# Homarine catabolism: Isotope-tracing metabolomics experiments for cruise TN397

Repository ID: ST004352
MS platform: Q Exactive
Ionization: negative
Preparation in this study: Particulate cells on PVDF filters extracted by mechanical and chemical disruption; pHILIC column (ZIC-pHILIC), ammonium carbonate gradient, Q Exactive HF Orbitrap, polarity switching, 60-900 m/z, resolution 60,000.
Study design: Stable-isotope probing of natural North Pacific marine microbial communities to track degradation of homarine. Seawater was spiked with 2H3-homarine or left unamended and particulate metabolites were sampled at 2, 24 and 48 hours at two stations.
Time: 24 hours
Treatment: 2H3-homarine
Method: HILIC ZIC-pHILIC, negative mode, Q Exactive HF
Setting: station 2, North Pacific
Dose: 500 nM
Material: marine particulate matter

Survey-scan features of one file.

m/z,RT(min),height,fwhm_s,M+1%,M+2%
109.941,17.96,4.1e4,21,-,-
129.091,17.97,1.6e5,256,-,-
97.040,17.99,3.3e5,49,-,-
199.062,17.99,4.7e4,15,-,-
188.094,17.99,4.7e4,13,-,-
123.038,17.99,4.7e4,14,-,-
164.939,17.99,4.6e4,40,-,-
61.115,18.00,2.5e5,14,-,-
228.070,18.02,6.4e4,33,-,-
188.954,18.02,4.4e4,6,-,-
61.002,18.03,2.3e5,5,-,-
230.105,18.03,5.1e4,7,-,-
180.077,18.03,4.9e4,17,-,-
199.170,18.03,4.1e4,10,-,-
61.027,18.05,9.5e4,29,-,-
121.059,18.05,7.0e4,32,-,-
146.024,18.05,4.4e4,5,-,-
172.007,18.05,4.2e4,10,-,-
76.987,18.06,4.0e5,14,-,-
61.017,18.06,3.9e5,6,-,-
61.036,18.06,1.2e5,16,-,-
122.071,18.06,5.1e4,27,-,-
112.051,18.06,4.5e4,7,-,-
114.055,18.06,4.3e4,10,-,-
143.035,18.08,6.3e4,18,-,-
99.008,18.08,4.6e4,61,-,-
177.041,18.14,4.5e4,19,-,-
61.010,18.14,4.3e4,6,-,-
61.004,18.16,7.4e4,13,-,-
199.062,18.16,4.7e4,7,-,-
225.089,18.17,5.8e4,23,-,-
99.055,18.17,5.1e4,27,-,-
80.024,18.19,5.6e4,19,-,-
162.030,18.19,5.0e4,29,-,-
84.044,18.20,5.9e4,29,-,-
102.019,18.20,4.6e4,9,-,-
168.077,18.20,4.2e4,11,-,-
137.071,18.22,5.3e4,23,-,-
172.070,18.22,4.3e4,8,-,-
188.954,18.26,4.2e4,23,-,-
102.988,18.28,5.0e4,55,-,-
207.953,18.30,4.7e4,9,-,-
61.017,18.31,3.4e5,11,-,-
61.115,18.31,2.5e5,38,-,-
115.006,18.31,5.3e4,19,-,-
155.045,18.31,4.5e4,17,-,-
123.030,18.33,4.8e4,39,-,-
135.038,18.34,4.3e4,6,-,-
97.003,18.36,7.1e4,24,-,-
222.930,18.37,6.5e4,44,-,-
124.059,18.37,4.9e4,18,-,-
167.057,18.37,4.5e4,18,-,-
214.081,18.39,9.2e4,22,-,-
226.880,18.39,4.6e4,14,-,-
61.027,18.40,8.7e4,36,-,-
61.036,18.43,9.4e4,6,-,-
158.035,18.43,6.7e4,22,-,-
84.044,18.43,4.8e4,10,-,-
109.941,18.45,4.5e4,14,-,-
205.159,18.47,5.8e4,24,-,-
211.912,18.47,4.4e4,12,-,-
263.912,18.48,5.2e4,10,-,-
89.013,18.50,2.1e5,56,-,-
133.040,18.50,1.7e5,18,-,-
117.020,18.50,1.5e5,5,-,-
172.051,18.50,6.2e4,32,-,-
160.070,18.50,5.2e4,8,-,-
168.041,18.50,4.7e4,9,-,-
190.062,18.50,4.4e4,18,-,-
94.037,18.51,5.2e4,12,-,-
232.084,18.51,4.5e4,10,-,-
61.017,18.53,4.4e5,7,-,-
207.953,18.54,4.9e4,16,-,-
116.928,18.57,4.1e5,63,-,-
89.980,18.57,4.1e4,11,-,-
93.028,18.59,6.7e4,24,-,-
141.066,18.59,5.5e4,48,-,-
199.062,18.59,5.3e4,36,-,-
177.041,18.59,5.3e4,16,-,-
92.013,18.59,4.8e4,11,-,-
103.039,18.62,5.3e4,57,-,-
255.100,18.62,4.5e4,13,-,-
79.029,18.64,1.1e5,62,-,-
108.032,18.64,5.0e4,7,-,-
107.037,18.65,7.2e4,16,-,-
136.014,18.65,5.0e4,12,-,-
102.988,18.67,6.1e4,8,-,-
100.985,18.68,1.2e5,130,-,-
165.041,18.70,6.0e4,61,-,-
109.941,18.70,4.6e4,28,-,-
228.070,18.71,6.3e4,48,-,-
96.044,18.71,5.9e4,13,-,-
61.001,18.73,4.1e5,9,-,-
61.004,18.73,6.9e4,9,-,-
119.048,18.73,4.2e4,18,-,-
225.089,18.74,7.9e4,100,-,-
61.010,18.76,4.9e4,6,-,-
93.020,18.77,1.1e5,10,-,-
117.928,18.77,5.8e4,59,-,-
232.084,18.77,5.1e4,8,-,-
114.019,18.79,1.8e5,146,-,-
97.003,18.79,6.2e4,12,-,-
128.009,18.79,5.1e4,17,-,-
69.008,18.81,3.0e5,79,-,-
94.029,18.81,2.0e5,56,-,-
135.019,18.81,8.7e4,66,-,-
94.040,18.81,7.8e4,21,-,-
80.024,18.81,6.5e4,18,-,-
164.057,18.81,5.8e4,36,-,-
102.019,18.81,4.1e4,20,-,-
158.925,18.82,4.4e5,12,-,-
92.049,18.82,1.6e5,41,-,-
96.008,18.82,1.6e5,40,-,-
78.958,18.82,1.3e5,13,-,-
93.045,18.82,9.3e4,22,-,-
116.034,18.82,8.9e4,11,-,-
115.006,18.82,6.0e4,42,-,-
112.050,18.82,5.8e4,7,-,-
92.013,18.82,5.3e4,9,-,-
155.045,18.82,5.0e4,27,-,-
121.059,18.82,4.8e4,27,-,-
190.073,18.84,1.8e5,20,-,-
159.031,18.84,9.4e4,34,-,-
203.057,18.84,8.0e4,6,-,-
226.073,18.84,5.3e4,6,-,-
126.019,18.84,5.0e4,24,-,-
138.931,18.85,1.4e5,14,-,-
124.059,18.85,4.6e4,20,-,-
109.003,18.85,4.6e4,18,-,-
113.035,18.88,2.0e5,89,-,-
194.906,18.88,7.0e4,7,-,-
214.081,18.90,9.9e4,11,-,-
112.003,18.93,5.1e4,35,-,-
99.044,18.93,4.6e4,12,-,-
132.039,18.94,5.7e4,17,-,-
176.082,18.96,8.0e4,66,-,-
82.960,18.96,7.1e4,49,-,-
149.962,18.96,5.9e4,70,-,-
165.041,18.96,5.8e4,7,-,-
92.013,18.96,5.7e4,7,-,-
80.024,18.96,5.5e4,7,-,-
145.097,18.96,5.0e4,11,-,-
239.105,18.96,4.7e4,9,-,-
188.094,18.96,4.5e4,18,-,-
168.041,18.96,4.5e4,9,-,-
112.985,18.96,4.4e4,34,-,-
200.094,18.97,9.0e4,34,-,-
103.039,18.97,5.8e4,25,-,-
213.088,18.97,4.8e4,15,-,-
61.036,18.99,1.4e5,27,-,-
117.045,18.99,9.0e4,12,-,-
61.003,18.99,7.7e4,11,-,-
199.062,18.99,6.4e4,12,-,-
190.062,18.99,5.7e4,17,-,-
122.024,18.99,5.5e4,8,-,-
61.027,19.01,1.1e5,30,-,-
147.056,19.01,6.3e4,51,-,-
123.038,19.01,5.9e4,54,-,-
241.085,19.01,5.0e4,6,-,-
61.043,19.04,5.0e4,10,-,-
167.057,19.05,4.5e4,14,-,-
203.057,19.07,5.5e4,13,-,-
207.953,19.07,5.2e4,43,-,-
205.160,19.08,5.3e4,26,-,-
176.057,19.10,7.6e4,6,-,-
201.078,19.11,1.1e5,15,-,-
141.066,19.11,6.6e4,40,-,-
152.082,19.11,4.3e4,11,-,-
95.060,19.13,8.7e4,24,-,-
211.912,19.13,5.8e4,16,-,-
164.939,19.13,4.1e4,24,-,-
66.017,19.18,6.3e4,21,-,-
172.070,19.18,5.7e4,22,-,-
102.988,19.18,5.1e4,42,-,-
150.959,19.21,7.4e4,42,-,-
61.998,19.22,1.0e5,28,-,-
185.046,19.22,6.4e4,29,-,-
199.074,19.22,6.4e4,28,-,-
131.043,19.22,5.0e4,32,-,-
137.071,19.22,4.7e4,18,-,-
149.046,19.24,3.0e5,70,-,-
61.027,19.24,8.2e4,19,-,-
230.105,19.24,5.8e4,32,-,-
194.906,19.24,5.8e4,14,-,-
61.037,19.25,7.9e4,24,-,-
256.947,19.25,5.7e4,18,-,-
214.080,19.27,7.9e4,32,-,-
92.013,19.27,4.5e4,7,-,-
102.019,19.30,4.2e4,14,-,-
118.004,19.33,6.7e4,46,-,-
112.051,19.33,5.5e4,35,-,-
135.038,19.33,5.2e4,18,-,-
122.024,19.33,5.1e4,10,-,-
219.088,19.33,4.8e4,16,-,-
272.924,19.33,4.5e4,16,-,-
125.035,19.34,3.5e5,87,-,-
168.041,19.34,5.9e4,19,-,-
213.088,19.36,6.7e4,15,-,-
112.039,19.39,1.2e5,51,-,-
61.009,19.39,7.1e4,51,-,-
112.003,19.39,4.8e4,14,-,-
176.057,19.42,6.0e4,17,-,-
121.040,19.44,3.6e5,34,-,-
113.023,19.44,5.4e4,20,-,-
237.089,19.44,4.9e4,14,-,-
89.980,19.44,4.1e4,8,-,-
147.067,19.45,3.5e5,119,-,-
61.002,19.45,3.1e5,8,-,-
96.056,19.45,2.3e5,120,-,-
98.035,19.45,1.3e5,62,-,-
80.024,19.45,8.1e4,12,-,-
148.062,19.45,7.5e4,57,-,-
125.071,19.45,6.7e4,46,-,-
164.065,19.45,6.5e4,10,-,-
153.030,19.45,6.4e4,30,-,-
121.059,19.45,6.0e4,15,-,-
232.084,19.45,5.7e4,11,-,-
203.057,19.45,5.4e4,37,-,-
192.077,19.45,4.9e4,22,-,-
218.068,19.45,4.8e4,11,-,-
186.067,19.45,4.4e4,11,-,-
217.073,19.45,4.2e4,11,-,-
207.088,19.47,5.3e4,49,-,-
182.056,19.47,5.0e4,6,-,-
82.048,19.47,4.1e4,11,-,-
205.159,19.48,4.8e4,10,-,-
222.930,19.51,5.6e4,60,-,-
93.020,19.51,5.5e4,30,-,-
61.027,19.53,8.8e4,16,-,-
92.959,19.53,5.8e4,20,-,-
151.070,19.55,4.4e4,9,-,-
88.039,19.55,4.2e4,9,-,-
188.954,19.56,4.4e4,14,-,-
61.017,19.58,3.9e5,8,-,-
255.100,19.58,5.2e4,10,-,-
211.912,19.58,4.6e4,11,-,-
141.066,19.59,4.6e4,7,-,-
164.939,19.62,4.1e4,11,-,-
214.081,19.64,8.6e4,36,-,-
122.071,19.64,7.9e4,5,-,-
272.924,19.64,4.6e4,19,-,-
107.024,19.67,4.5e5,10,-,-
84.008,19.67,1.9e5,187,-,-
61.037,19.67,7.8e4,19,-,-
103.039,19.67,5.1e4,17,-,-
211.074,19.67,4.8e4,22,-,-
151.039,19.67,4.6e4,10,-,-
116.079,19.67,4.1e4,15,-,-
117.020,19.68,1.4e5,6,-,-
61.027,19.68,8.9e4,16,-,-
176.057,19.68,7.9e4,12,-,-
200.058,19.70,6.9e4,32,-,-
125.071,19.70,5.7e4,12,-,-
127.014,19.70,5.7e4,74,-,-
164.065,19.70,5.5e4,24,-,-
148.062,19.70,5.2e4,15,-,-
149.082,19.70,4.4e4,15,-,-
115.014,19.72,7.5e4,21,-,-
123.067,19.72,6.4e4,24,-,-
119.043,19.72,4.5e4,11,-,-
108.019,19.73,4.5e5,76,-,-
85.003,19.73,7.1e4,21,-,-
99.055,19.73,6.5e4,130,-,-
167.057,19.73,6.2e4,18,-,-
143.071,19.73,4.9e4,15,-,-
256.947,19.73,4.8e4,21,-,-
126.019,19.73,4.5e4,8,-,-
177.078,19.75,2.5e5,62,-,-
144.056,19.75,2.2e5,31,-,-
146.035,19.75,2.0e5,57,-,-
173.083,19.75,1.7e5,21,-,-
184.062,19.75,1.5e5,19,-,-
193.073,19.75,1.2e5,40,-,-
169.051,19.75,1.1e5,7,-,-
172.976,19.75,1.0e5,80,-,-
131.043,19.75,7.1e4,11,-,-
147.056,19.75,7.0e4,38,-,-
190.062,19.75,6.7e4,40,-,-
137.071,19.75,6.7e4,6,-,-
199.074,19.75,6.1e4,7,-,-
155.045,19.75,6.0e4,17,-,-
178.073,19.75,6.0e4,7,-,-
219.088,19.75,5.7e4,7,-,-
185.046,19.75,5.5e4,24,-,-
102.019,19.75,5.5e4,18,-,-
118.004,19.75,5.4e4,11,-,-
241.085,19.75,4.5e4,17,-,-
124.014,19.75,4.4e4,9,-,-
157.011,19.75,4.4e4,10,-,-
93.028,19.76,7.0e4,31,-,-
65.997,19.81,3.9e5,57,-,-
173.104,19.81,2.9e5,24,-,-
113.035,19.81,2.3e5,73,-,-
170.047,19.81,6.3e4,30,-,-
92.013,19.81,5.6e4,24,-,-
218.068,19.81,5.3e4,13,-,-
232.084,19.81,5.0e4,11,-,-
146.046,19.81,4.6e4,13,-,-
180.041,19.81,4.6e4,6,-,-
69.016,19.82,4.3e4,6,-,-
61.998,19.85,1.0e5,14,-,-
131.082,19.85,6.4e4,18,-,-
102.988,19.85,5.6e4,14,-,-
238.892,19.85,5.0e4,13,-,-
125.071,19.85,4.8e4,6,-,-
228.070,19.85,4.8e4,66,-,-
121.059,19.87,5.2e4,19,-,-
181.073,19.89,4.9e4,6,-,-
61.027,19.92,9.1e4,7,-,-
172.051,19.92,6.7e4,50,-,-
243.100,19.92,6.3e4,31,-,-
141.066,19.92,6.0e4,32,-,-
217.073,19.92,5.8e4,17,-,-
229.084,19.92,4.4e4,10,-,-
164.939,19.93,4.5e4,6,-,-
136.014,19.95,5.2e4,37,-,-
230.105,19.95,5.2e4,11,-,-
154.061,19.96,9.8e4,7,-,-
80.024,19.96,6.8e4,27,-,-
112.051,19.96,5.8e4,31,-,-
168.077,19.96,5.5e4,21,-,-
227.058,19.96,4.4e4,9,-,-
107.037,19.98,9.6e4,16,-,-
103.029,20.01,5.1e4,27,-,-
218.068,20.01,4.9e4,11,-,-
109.003,20.02,5.6e4,40,-,-
61.027,20.04,9.4e4,10,-,-
232.084,20.06,5.5e4,23,-,-
131.043,20.06,4.4e4,20,-,-
147.056,20.07,6.3e4,12,-,-
61.998,20.09,9.6e4,32,-,-
213.089,20.09,6.7e4,7,-,-
82.960,20.09,5.7e4,45,-,-
119.048,20.09,5.2e4,8,-,-
102.019,20.09,4.7e4,11,-,-
99.008,20.13,4.6e4,16,-,-
61.009,20.15,5.8e4,10,-,-
135.038,20.15,5.0e4,30,-,-
92.013,20.15,5.0e4,25,-,-
94.004,20.16,1.6e5,38,-,-
80.024,20.16,5.8e4,12,-,-
66.017,20.16,5.4e4,23,-,-
168.041,20.16,5.3e4,25,-,-
61.043,20.16,5.1e4,19,-,-
108.032,20.16,4.2e4,33,-,-
92.959,20.18,4.6e4,43,-,-
127.014,20.20,5.0e4,24,-,-
137.071,20.20,4.3e4,18,-,-
118.004,20.21,5.9e4,58,-,-
164.939,20.21,4.3e4,12,-,-
283.264,20.24,5.8e4,7,-,-
211.073,20.26,5.1e4,7,-,-
61.036,20.27,1.1e5,24,-,-
119.035,20.27,7.5e4,19,-,-
213.088,20.27,4.6e4,5,-,-
108.019,20.30,4.2e5,43,-,-
138.030,20.30,1.7e5,101,-,-
104.024,20.30,1.3e5,57,-,-
187.073,20.30,5.3e4,13,-,-
158.055,20.32,5.0e4,27,-,-
88.039,20.32,4.4e4,32,-,-
107.060,20.33,5.1e4,10,-,-
146.046,20.33,4.7e4,8,-,-
197.083,20.37,4.5e4,6,-,-
61.115,20.38,2.5e5,43,-,-
168.077,20.38,6.8e4,16,-,-
69.016,20.38,5.1e4,7,-,-
160.070,20.38,5.0e4,21,-,-
220.084,20.38,4.7e4,15,-,-
96.032,20.38,4.6e4,6,-,-
155.036,20.41,9.1e4,43,-,-
176.082,20.41,7.7e4,46,-,-
96.976,20.41,7.1e4,74,-,-
148.062,20.41,6.9e4,11,-,-
170.047,20.41,5.7e4,20,-,-
137.071,20.41,5.2e4,26,-,-
199.074,20.41,4.9e4,20,-,-
99.044,20.41,4.6e4,19,-,-
123.067,20.41,4.4e4,12,-,-
112.985,20.41,4.3e4,56,-,-
125.035,20.43,4.1e5,13,-,-
94.040,20.43,1.2e5,13,-,-
84.044,20.43,7.2e4,156,-,-
93.028,20.43,6.8e4,58,-,-
112.051,20.43,5.7e4,58,-,-
178.073,20.43,5.7e4,19,-,-
283.265,20.43,5.4e4,22,-,-
218.068,20.43,5.3e4,9,-,-
219.088,20.46,6.6e4,27,-,-
149.962,20.46,5.8e4,52,-,-
169.051,20.47,1.1e5,25,-,-
168.041,20.47,5.1e4,7,-,-
263.912,20.49,5.7e4,6,-,-
61.008,20.50,9.8e4,19,-,-
214.081,20.52,9.8e4,29,-,-
182.047,20.52,5.6e4,24,-,-
205.159,20.52,4.8e4,13,-,-
99.008,20.54,5.4e4,26,-,-
135.944,20.55,3.4e5,163,-,-
213.074,20.55,9.0e4,7,-,-
